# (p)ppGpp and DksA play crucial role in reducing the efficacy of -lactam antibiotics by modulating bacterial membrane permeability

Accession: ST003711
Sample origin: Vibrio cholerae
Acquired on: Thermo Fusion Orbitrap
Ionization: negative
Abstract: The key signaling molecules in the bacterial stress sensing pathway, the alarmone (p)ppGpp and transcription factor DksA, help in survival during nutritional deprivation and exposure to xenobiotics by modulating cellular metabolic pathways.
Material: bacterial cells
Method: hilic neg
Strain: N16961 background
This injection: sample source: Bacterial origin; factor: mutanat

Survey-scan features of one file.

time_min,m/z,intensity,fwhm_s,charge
5.76,212.9808,2.4e4,12,-
5.76,83.0249,2.1e4,316,-
5.76,131.0348,2.1e4,18,-
5.76,172.9622,1.6e4,11,-
5.76,190.9332,1.5e4,11,-
5.76,312.7338,1.2e4,55,-
5.76,314.9803,9.8e3,23,-
5.76,117.0077,9.3e3,12,-
5.76,396.6767,8.8e3,28,-
5.76,226.8922,8.5e3,11,-
5.76,197.0068,7.9e3,12,-
5.76,296.7598,7.4e3,57,-
5.76,352.9451,7.2e3,25,-
5.76,262.8690,6.6e3,11,-
5.76,174.9593,5.4e3,7,-
5.76,284.8510,5.3e3,9,-
5.76,118.9515,4.4e3,11,-
5.76,144.9793,4.4e3,34,-
5.79,378.2280,4.8e4,23,1
5.79,201.0255,4.6e4,55,-
5.79,165.0406,1.3e4,27,-
5.79,227.0329,1.1e4,18,-
5.79,159.9652,1.1e4,18,-
5.79,169.8769,9.5e3,16,-
5.79,310.9942,9.2e3,21,-
5.79,336.7783,9.1e3,27,-
5.79,316.7283,8.8e3,59,-
5.79,240.9524,7.9e3,46,-
5.79,162.9398,6.9e3,23,-
5.79,172.9578,6.0e3,18,-
5.79,180.8400,5.6e3,39,-
5.79,169.0869,5.4e3,21,-
5.79,454.6354,5.2e3,28,-
5.79,378.9222,4.7e3,12,-
5.82,405.2470,1.1e4,16,-
5.82,346.7887,9.9e3,25,-
5.82,412.7081,8.4e3,21,-
5.82,420.7214,7.8e3,23,-
5.82,396.7340,7.1e3,28,-
5.82,173.0818,6.9e3,41,-
